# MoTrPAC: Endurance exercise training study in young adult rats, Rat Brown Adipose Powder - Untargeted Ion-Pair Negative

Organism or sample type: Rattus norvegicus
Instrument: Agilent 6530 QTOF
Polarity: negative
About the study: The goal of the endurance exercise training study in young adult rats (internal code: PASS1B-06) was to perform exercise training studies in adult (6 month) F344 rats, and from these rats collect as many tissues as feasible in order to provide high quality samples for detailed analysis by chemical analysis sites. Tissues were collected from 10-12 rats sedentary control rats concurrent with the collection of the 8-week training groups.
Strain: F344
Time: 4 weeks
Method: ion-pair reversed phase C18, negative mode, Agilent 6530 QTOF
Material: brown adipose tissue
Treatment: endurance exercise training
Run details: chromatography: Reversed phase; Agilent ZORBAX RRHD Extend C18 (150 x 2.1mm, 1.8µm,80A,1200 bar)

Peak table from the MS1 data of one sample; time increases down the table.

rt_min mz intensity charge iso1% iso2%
14.85 410.236 5.9e3 - - -
14.85 835.050 5.7e3 - - -
14.85 920.027 4.1e3 1 29 -
14.85 471.214 3.1e3 - - -
14.85 1089.991 2.4e3 - - -
14.86 552.332 1.0e4 1 27 -
14.86 670.234 6.6e3 - - -
14.86 407.188 6.3e3 1 33 -
14.86 826.470 6.0e3 1 45 -
14.86 295.227 5.7e3 - - -
14.86 775.275 5.5e3 - - -
14.86 755.211 4.1e3 - - -
14.86 953.494 4.1e3 - - -
14.86 843.313 4.1e3 - - -
14.86 848.452 3.9e3 1 55 -
14.86 818.500 3.7e3 - - -
14.86 860.254 3.6e3 - - -
14.86 132.923 3.5e3 - - -
14.86 840.188 3.1e3 - - -
14.86 669.297 2.8e3 - - -
14.86 557.308 2.8e3 - - -
14.88 976.306 9.2e3 1 43 16
14.88 557.384 7.5e3 - - -
14.88 592.252 4.4e3 - - -
14.88 412.163 3.2e3 - - -
14.88 461.288 2.4e3 - - -
14.88 998.288 2.3e3 - - -
14.88 554.303 2.2e3 - - -
14.90 500.358 1.1e4 1 40 -
14.90 836.254 1.0e4 - - -
14.90 561.256 9.8e3 - - -
14.90 929.495 8.6e3 1 44 17
14.90 588.313 7.9e3 1 36 -
14.90 921.231 6.2e3 1 37 -
14.90 1100.653 5.7e3 - - -
14.90 297.244 5.6e3 1 30 -
14.90 503.335 4.8e3 - - -
14.90 663.324 4.7e3 - - -
14.90 1014.472 4.1e3 1 57 -
14.90 802.471 3.8e3 - - -
14.90 660.350 3.8e3 - - -
14.90 829.525 3.6e3 - - -
14.90 995.611 3.4e3 - - -
14.90 673.290 3.0e3 - - -
14.90 1099.450 3.0e3 - - -
14.90 504.332 2.4e3 - - -
14.90 1184.426 2.3e3 - - -
14.90 758.267 2.3e3 - - -
14.90 585.340 2.1e3 - - -
14.91 594.343 5.4e3 1 35 -
14.91 581.119 3.6e3 - - -
14.91 830.517 2.8e3 1 70 -
14.91 415.354 2.2e3 - - -
14.93 665.095 1.0e4 1 28 12
14.93 411.165 9.7e3 - - -
14.93 750.072 7.5e3 - - -
14.93 594.303 5.9e3 1 32 -
14.93 758.336 4.5e3 - - -
14.93 367.216 3.6e3 - - -
14.93 944.942 3.0e3 - - -
14.93 928.290 2.8e3 1 53 -
14.93 844.316 2.5e3 - - -
14.93 1013.266 2.4e3 - - -
14.93 509.325 2.2e3 - - -
14.95 972.371 7.8e3 1 44 -
14.95 673.358 7.8e3 1 39 15
14.95 609.257 7.6e3 1 43 -
14.95 303.234 7.6e3 1 17 -
14.95 651.376 7.3e3 1 46 -
14.95 714.298 7.1e3 1 30 -
14.95 892.518 6.0e3 1 50 -
14.95 1026.321 5.8e3 1 69 -
14.95 573.322 5.3e3 1 26 -
14.95 833.498 4.7e3 1 49 -
14.95 850.470 4.4e3 - - -
14.95 694.235 4.0e3 - - -
14.95 835.513 3.9e3 1 66 -
14.95 435.211 3.4e3 - - -
14.95 506.349 3.0e3 - - -
14.95 799.276 2.9e3 - - -
14.95 884.252 2.8e3 - - -
14.95 764.257 2.1e3 - - -
14.96 811.515 9.4e3 1 61 -
14.96 482.349 7.6e3 1 28 -
14.96 740.256 5.9e3 - - -
14.96 485.325 5.0e3 - - -
14.96 205.083 4.7e3 - - -
14.96 1002.322 4.5e3 1 48 -
14.96 161.094 4.0e3 - - -
14.96 825.234 3.3e3 - - -
14.96 1038.471 2.9e3 - - -
14.96 910.212 2.2e3 - - -
14.96 1003.452 2.1e3 - - -
14.98 945.231 6.6e3 1 37 -
14.98 670.234 6.6e3 - - -
14.98 1043.611 6.4e3 1 66 27
14.98 1091.644 4.9e3 1 62 -
14.98 755.211 4.5e3 - - -
14.98 953.494 4.4e3 1 59 -
14.98 1128.589 3.4e3 1 58 -
14.98 411.242 3.2e3 - - -
14.98 1113.633 3.2e3 - - -
14.98 986.609 3.1e3 1 48 -
14.98 854.504 2.6e3 1 57 -
14.98 1115.186 2.2e3 - - -
15.00 526.293 1.0e4 - - -
15.00 1148.653 7.5e3 1 58 25
15.00 687.325 5.7e3 1 44 -
15.00 684.351 4.5e3 1 48 -
15.00 1114.626 4.3e3 - - -
15.00 826.224 4.0e3 - - -
15.00 653.292 3.9e3 - - -
15.00 1030.208 3.9e3 - - -
15.00 911.206 2.5e3 - - -
15.00 996.183 2.1e3 - - -
15.01 655.421 9.5e3 1 47 -
15.01 540.331 6.6e3 1 34 -
15.01 1019.610 6.0e3 1 60 -
15.01 620.358 3.8e3 - - -
15.01 1104.588 2.4e3 - - -
15.01 742.249 2.3e3 - - -
15.01 213.186 2.2e3 - - -
15.03 844.516 7.3e3 1 62 -
15.03 1090.623 5.8e3 - - -
15.03 646.234 5.6e3 - - -
15.03 544.296 4.9e3 - - -
15.03 558.288 4.1e3 - - -
15.03 731.211 3.5e3 - - -
15.03 1175.602 2.7e3 1 76 -
15.03 1165.567 2.5e3 1 54 -
15.03 970.353 2.3e3 - - -
15.03 816.189 2.1e3 - - -
15.05 1097.677 5.2e3 1 56 -
15.05 1080.589 4.7e3 1 55 -
15.05 504.309 4.4e3 - - -
15.05 830.501 4.3e3 1 68 -
15.05 564.333 2.4e3 1 39 -
15.05 748.303 2.2e3 - - -
15.06 1006.208 8.5e3 1 35 -
15.06 858.533 7.5e3 1 52 23
15.06 1091.187 6.4e3 1 36 -
15.06 271.228 5.9e3 - - -
15.06 447.216 3.6e3 - - -
15.06 349.206 3.5e3 - - -
15.06 253.217 3.0e3 - - -
15.06 554.300 2.1e3 - - -
15.06 816.485 2.1e3 - - -
15.08 522.301 6.5e3 1 35 -
15.08 251.201 5.2e3 - - -
15.08 1176.164 4.1e3 - - -
15.08 496.265 2.9e3 - - -
15.08 671.351 2.8e3 - - -
15.08 943.509 2.3e3 1 78 -
15.10 424.178 1.0e4 - - -
15.10 1050.319 8.9e3 1 55 -
15.10 607.336 7.9e3 - - -
15.10 509.155 4.9e3 - - -
15.10 975.497 4.5e3 - - -
15.10 433.237 3.6e3 - - -
15.10 496.231 3.3e3 - - -
15.10 681.298 2.9e3 - - -
15.10 568.250 2.6e3 - - -
15.10 937.213 2.2e3 - - -
15.10 679.303 2.1e3 - - -
15.10 651.079 2.1e3 - - -
15.11 767.259 4.5e3 - - -
15.11 852.237 2.9e3 - - -
15.11 567.290 2.6e3 - - -
15.11 611.271 2.3e3 - - -
15.13 631.336 1.1e4 1 43 13
15.13 452.278 1.0e4 - - -
15.13 307.195 9.2e3 - - -
15.13 628.362 5.2e3 1 40 -
15.13 647.322 3.9e3 - - -
15.13 680.365 3.8e3 - - -
15.13 1048.363 3.0e3 1 52 -
15.13 1161.630 2.9e3 - - -
15.13 564.345 2.7e3 - - -
15.13 566.345 2.5e3 - - -
15.13 716.314 2.5e3 - - -
15.13 62.987 2.3e3 - - -
15.15 897.231 1.1e4 1 37 16
15.15 1052.654 7.6e3 1 61 -
15.15 573.424 7.4e3 1 30 -
15.15 1067.187 6.3e3 1 40 -
15.15 1137.629 5.5e3 - - -
15.15 639.328 5.0e3 - - -
15.15 834.532 4.9e3 1 49 25
15.15 636.354 4.6e3 - - -
15.15 1076.652 4.1e3 1 60 -
15.15 537.257 2.9e3 - - -
15.15 820.518 2.5e3 - - -
15.15 806.501 2.2e3 1 78 -
15.16 982.210 7.4e3 1 34 14
15.16 826.786 4.4e3 - - -
15.16 1152.164 4.1e3 1 43 -
15.16 569.322 3.9e3 - - -
15.16 574.336 3.2e3 - - -
15.16 607.262 2.7e3 - - -
15.16 457.402 2.5e3 - - -
